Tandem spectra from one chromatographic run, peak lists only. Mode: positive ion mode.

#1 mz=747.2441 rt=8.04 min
**dominant (40-100%)** 709.3796
**intermediate (10-40%)** 693.3478 710.3846 711.3734
**minor (0-10%)** 151.0551 189.1670 205.0859 219.1015 223.1050 239.1458 251.0864 269.0975 311.2963 315.0551 317.2025 333.0645 335.0765 341.9042 351.1086 387.2105 388.8448 414.2670 441.2885 487.1804 505.1846 521.2151 571.2347 575.3421 631.4263 631.5273 632.4389 653.3270 654.3208 678.3259 694.3485 695.3417

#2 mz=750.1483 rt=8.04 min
**dominant (40-100%)** 709.3790 710.3831 711.3809
**intermediate (10-40%)** 693.3457 694.3517 695.3486 712.3837
**minor (0-10%)** 205.0879 209.1318 223.0983 251.0910 251.1832 257.0782 265.1998 331.1394 332.1512 335.0580 387.2099 388.1945 521.2288 523.2244 548.9236 571.2344 631.4158 633.4246 637.2829 639.2876 653.3139 654.3182 655.3123 677.3057 696.3516 697.3478 713.3901 747.5002 748.5105

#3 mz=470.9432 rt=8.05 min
**dominant (40-100%)** 116.0527 172.1154
**intermediate (10-40%)** 96.0657 115.9196 117.0667 127.1348 128.1444 130.9716 171.8628 173.0939 173.1176 174.1114 193.0630 202.0731 205.0947 270.0208 286.0402 294.0168 295.1372 320.1513 352.1219 393.1423 429.3001 467.5345
**minor (0-10%)** 156.1934 173.9906 266.0034 298.9998 431.1413

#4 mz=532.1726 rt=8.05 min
**dominant (40-100%)** 124.0812 130.9648 151.1163 184.8883 195.1092 226.9510 254.1539 301.9772 321.1243 321.1635 332.1669 342.2704 347.1722 358.7596 373.0394 431.3066 450.0694 458.2043 483.3960 492.5053 519.1139 525.3039 526.4449 528.4882 529.3628 529.4066

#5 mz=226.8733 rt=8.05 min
**dominant (40-100%)** 129.0698 169.0693 170.0874 183.0903 185.1075 196.1188 197.1031 198.1125 209.1073 225.1436
**intermediate (10-40%)** 116.9733 117.9556 118.9650 130.1552 184.1043 187.1304 210.1101
**minor (0-10%)** 190.1400

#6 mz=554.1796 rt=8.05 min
**dominant (40-100%)** 157.0527 188.0572 206.1249 258.1515 296.3283 329.2389 371.2463 372.2633 461.0460 505.3932 531.3379 533.7952 550.6480 551.3639 551.6317 552.3581 552.3732 552.6323
**intermediate (10-40%)** 184.8856 270.2825 327.3636 429.2795 550.6141

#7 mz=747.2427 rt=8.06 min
**dominant (40-100%)** 709.3784
**intermediate (10-40%)** 693.3464 710.3794 711.3804
**minor (0-10%)** 204.2234 205.0839 206.0864 251.0933 276.1051 279.9180 315.0579 333.0702 369.2014 385.2308 387.2033 401.1823 471.1453 487.1877 505.1938 521.2219 575.3549 631.4282 637.2832 653.3172 654.3293 655.3013 659.4429 687.4876 688.5338 694.3493 695.3553 702.0607 709.2050 743.5110 743.5578 745.5523

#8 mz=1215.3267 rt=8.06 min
**dominant (40-100%)** 158.9641 192.2039 226.9570 267.0138 336.9321 353.9318 401.8401 430.9174 465.2050 476.7415 479.1085 552.3422 566.8809 571.3726 664.6459 688.0876 692.3596 703.5223 717.6931 732.4361 736.8596 741.6812 743.7912 758.8862 823.0424 920.3251 937.5952 1013.1592 1049.4362 1066.3251 1070.8207 1094.6257 1121.7234 1141.5276 1148.1810 1178.0874

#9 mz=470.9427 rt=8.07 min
**dominant (40-100%)** 172.1146
**intermediate (10-40%)** 116.0555 174.1060 361.1982
**minor (0-10%)** 118.0528 120.0353 121.9092 128.1511 144.9297 162.8849 171.0053 171.1303 184.8854 192.1016 204.0924 209.9455 232.2433 249.0649 250.0676 286.0376 305.1255 306.1102 314.3163 318.7921 319.2116 397.1537 411.1573 426.3934 451.2089 468.4082 469.3175 469.3692 469.4210

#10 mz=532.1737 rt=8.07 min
**dominant (40-100%)** 140.1466 155.0760 174.0903 182.9367 281.9828 324.0911 329.2314 364.1134 472.3362 482.3897 488.3266 495.2895 502.2255 529.3627 529.5177 530.2862 530.3286 530.4138
**intermediate (10-40%)** 193.0158 221.1387 226.9418 271.1566 288.1321 409.3231 434.8351 441.3671 446.3274 529.3162

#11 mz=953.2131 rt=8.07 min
**dominant (40-100%)** 163.1115 563.2252 619.2879 675.3542 731.4146
**intermediate (10-40%)** 107.0492 149.0618 162.8214 164.1133 171.0834 178.9717 179.9261 205.1217 217.0850 226.9418 245.1570 297.0960 352.1403 388.2168 415.1812 416.1844 527.3101 557.3581 558.4205 564.2126 609.8165 614.1079 620.2862 676.3529 677.3640 711.2918 732.4127 733.4186 768.3596 824.3898 950.5894

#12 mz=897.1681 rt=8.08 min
**dominant (40-100%)** 163.1124 563.2221 619.2946 675.3589 676.3475
**intermediate (10-40%)** 106.9789 107.0504 117.0752 121.0600 147.0748 149.0635 158.9687 164.1180 174.8369 177.1259 201.0840 214.1391 221.0825 252.8671 268.1335 275.1631 289.1634 295.0857 302.1430 415.1723 416.1686 457.2019 459.3037 529.2200 564.2214 620.2964 672.4829 675.5470 711.2873 712.3091 893.6579

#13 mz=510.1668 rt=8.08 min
**dominant (40-100%)** 122.1008 123.1075 149.0315 165.9627 171.0131 172.1133 177.1153 184.8876 185.8854 199.0992 269.2428 289.1600 318.8099 328.3003 371.1502 378.2079 381.1902 413.2623 441.3049 463.2577 481.2801 495.2871 507.3352 507.4576 507.7894 508.3412
**intermediate (10-40%)** 467.8828

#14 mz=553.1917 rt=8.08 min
**dominant (40-100%)** 165.1381 184.8854 240.8661 257.7134 281.2814 288.0273 298.3541 313.1740 414.2544 450.3689 483.2338 510.3490 550.4204 550.6176 551.6299
**intermediate (10-40%)** 175.9571 259.1308 288.9604 296.3315 333.8665 406.4130 467.2115 485.2265 497.9972 550.3650 551.3569

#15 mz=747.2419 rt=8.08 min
**dominant (40-100%)** 709.3779
**intermediate (10-40%)** 693.3512 710.3810 711.3779
**minor (0-10%)** 199.0907 205.0842 245.1476 251.0887 252.0873 269.0999 301.1455 309.2942 317.0320 333.0715 387.2109 392.4438 401.1911 441.2933 447.1594 487.1786 521.2307 521.3122 522.1925 575.3316 631.4193 632.4338 653.3152 654.3273 654.3486 687.4830 694.3537 695.3510 695.3957 709.1579 710.7089 745.5057

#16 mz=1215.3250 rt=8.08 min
**dominant (40-100%)** 107.0715 177.1100 182.9690 216.9208 226.9478 299.0560 347.1311 361.0172 379.9206 429.0895 455.2223 469.9300 565.2941 649.1992 660.7872 703.0203 709.3883 753.7788 768.8530 819.2206 884.5129 953.7031 992.8183 1043.7627 1142.2059 1211.2848 1211.6173 1211.9429
**intermediate (10-40%)** 356.0615 703.5111 939.5517 976.6548 980.1909 1203.3940 1212.2408 1212.8923

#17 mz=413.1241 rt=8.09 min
**dominant (40-100%)** 122.1004 170.7945 172.1158 189.0141 283.2140 301.1394 345.1537
**intermediate (10-40%)** 153.0453 160.1077 171.0001 171.0339 171.1354 175.1159 207.0257 213.0715 287.7976 302.1360 303.1443 337.1254 367.3943 374.1507 410.4754 411.2823 411.3469 411.4720

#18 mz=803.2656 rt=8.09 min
**dominant (40-100%)** 413.2645
**intermediate (10-40%)** 301.1388 414.2682
**minor (0-10%)** 97.9947 138.9451 149.0212 154.8703 158.9614 171.0063 177.0968 184.8854 189.0176 210.1820 234.1641 285.9470 302.1431 303.1461 316.8123 337.1108 349.2777 371.3648 396.4083 413.1992 413.3246 415.1121 415.2747 416.2903 462.2130 529.4351 646.4888 706.9041 732.5269 744.4582 794.0219 801.4637 801.5209

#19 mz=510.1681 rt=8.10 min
**dominant (40-100%)** 122.0951 123.0943 156.0714 158.9589 166.9846 172.1184 218.8685 261.7742 335.3007 371.1846 372.1553 385.1757 413.2665 418.2133 441.2206 465.2903 471.1257 482.3153 508.3089 508.5923
**intermediate (10-40%)** 130.0276 133.1052 231.9097 243.7939 309.1856 466.1407 508.3218

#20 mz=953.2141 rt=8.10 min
**dominant (40-100%)** 163.1114 563.2247 564.2301 619.2886 620.2977 675.3530
**intermediate (10-40%)** 107.0490 150.0659 164.1139 190.1013 201.0879 205.1218 206.1447 214.1070 219.1024 244.9451 254.7600 267.1244 284.9819 314.1397 351.1467 415.1709 416.1831 423.2428 446.9540 470.2189 472.2366 527.3073 569.3145 676.3630 712.2855 731.4069 732.4199 823.4077 887.6366 897.4934

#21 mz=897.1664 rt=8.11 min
**dominant (40-100%)** 107.0500 163.1100 563.2257 619.2914 675.3525 676.3627
**intermediate (10-40%)** 125.0585 149.0628 150.0610 163.9229 164.1170 177.1312 205.1225 219.1682 265.9609 267.1176 297.1851 309.1191 315.1812 385.2069 397.1695 416.1685 419.1907 425.2884 471.2266 472.2480 527.3946 564.2238 620.2933 637.8845 654.0103 677.3637 705.4232 767.3248 822.5905 895.6019

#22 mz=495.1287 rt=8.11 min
**dominant (40-100%)** 98.9843 158.9754 159.0318 210.0812 226.9509 229.1027 278.8700 285.0257 286.8094 289.8916 302.8146 319.7738 336.8151 348.8354 361.1913 363.7794 373.2737 375.2374 376.0590 382.7502 413.2708 415.2719 429.3206 492.2799 493.3077

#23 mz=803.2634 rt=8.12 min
**dominant (40-100%)** 413.2646
**intermediate (10-40%)** 301.1382 414.2654
**minor (0-10%)** 130.1574 171.0026 189.0153 201.1236 226.9559 231.1195 239.7308 243.9494 255.9274 292.2277 295.2055 296.9555 351.0320 360.8169 361.1720 368.0630 400.7993 411.2583 412.7854 413.1494 413.1912 413.3232 415.1989 415.3247 417.0584 452.3437 470.7200 496.3154 582.0546 593.2382 603.4520 665.3127 801.5448

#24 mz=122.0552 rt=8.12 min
**dominant (40-100%)** 106.0650 107.0769 120.0855
**intermediate (10-40%)** 107.0610 110.0682

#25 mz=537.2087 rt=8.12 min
**dominant (40-100%)** 282.2269 334.2121 468.7961 495.3039 496.3044
**intermediate (10-40%)** 100.8984 148.0976 152.0768 167.1365 171.0652 226.9538 268.9621 280.3210 282.0564 307.3687 329.0149 355.8926 371.1580 371.2155 421.2473 465.9176 497.3313 519.2315 532.5357 533.3398 533.5144 534.3239 534.3560 534.4158 534.5171 535.3549

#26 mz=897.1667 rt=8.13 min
**dominant (40-100%)** 163.1136 415.1667 563.2325 619.2828 620.2867 675.3588
**intermediate (10-40%)** 96.0383 108.0510 109.0536 147.0823 148.0831 150.0574 151.0697 159.0785 184.8828 219.1759 220.1780 256.9504 264.2629 265.9643 267.1219 311.1522 333.0924 413.1292 448.3481 472.1288 472.2441 514.2322 527.2761 564.2330 564.5941 566.2422 676.3525 677.3533 711.2733 712.2888

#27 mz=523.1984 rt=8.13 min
**dominant (40-100%)** 121.1040 125.1097 135.0827 137.1050 141.0529 159.0167 164.0121 214.9030 252.8703 270.3140 283.2677 284.2568 332.8563 358.1980 369.1968 408.7838 433.2596 456.3479 478.5378 479.5440 481.2802 496.3021 520.4340
**intermediate (10-40%)** 131.9871 185.8909 220.1396 227.1788 268.2966 270.2726 332.3192 484.2276 518.2479 521.3359

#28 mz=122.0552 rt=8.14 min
**dominant (40-100%)** 106.0654 107.0741
**intermediate (10-40%)** 108.0726 120.0840
**minor (0-10%)** 109.0722

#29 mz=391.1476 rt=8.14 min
**dominant (40-100%)** 149.0228
**intermediate (10-40%)** 121.0342 148.1265 158.9614 184.8857 246.3018 267.1045 356.1514 357.2114 375.1792 389.2329 389.2800
**minor (0-10%)** 150.0195 151.1357 267.9802 269.8210 283.2675

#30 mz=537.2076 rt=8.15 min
**dominant (40-100%)** 125.9548 171.0651 184.8880 200.8581 208.0665 256.1883 263.1573 270.8550 281.2879 284.3471 297.2228 299.0854 319.8020 320.1366 341.1056 367.1920 369.0364 371.1615 391.2420 402.3145 430.2898 457.1604 467.3707 495.2987 496.2972 514.3221 527.1750 527.6595 534.3113 534.3601 534.4153 535.3636
**intermediate (10-40%)** 344.9651 466.9230

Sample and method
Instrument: maXis
Material: natural product library compound MLS000697746
Run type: standard
Method: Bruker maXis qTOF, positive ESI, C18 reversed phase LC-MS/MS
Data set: NIH Natural Products Library
MassIVE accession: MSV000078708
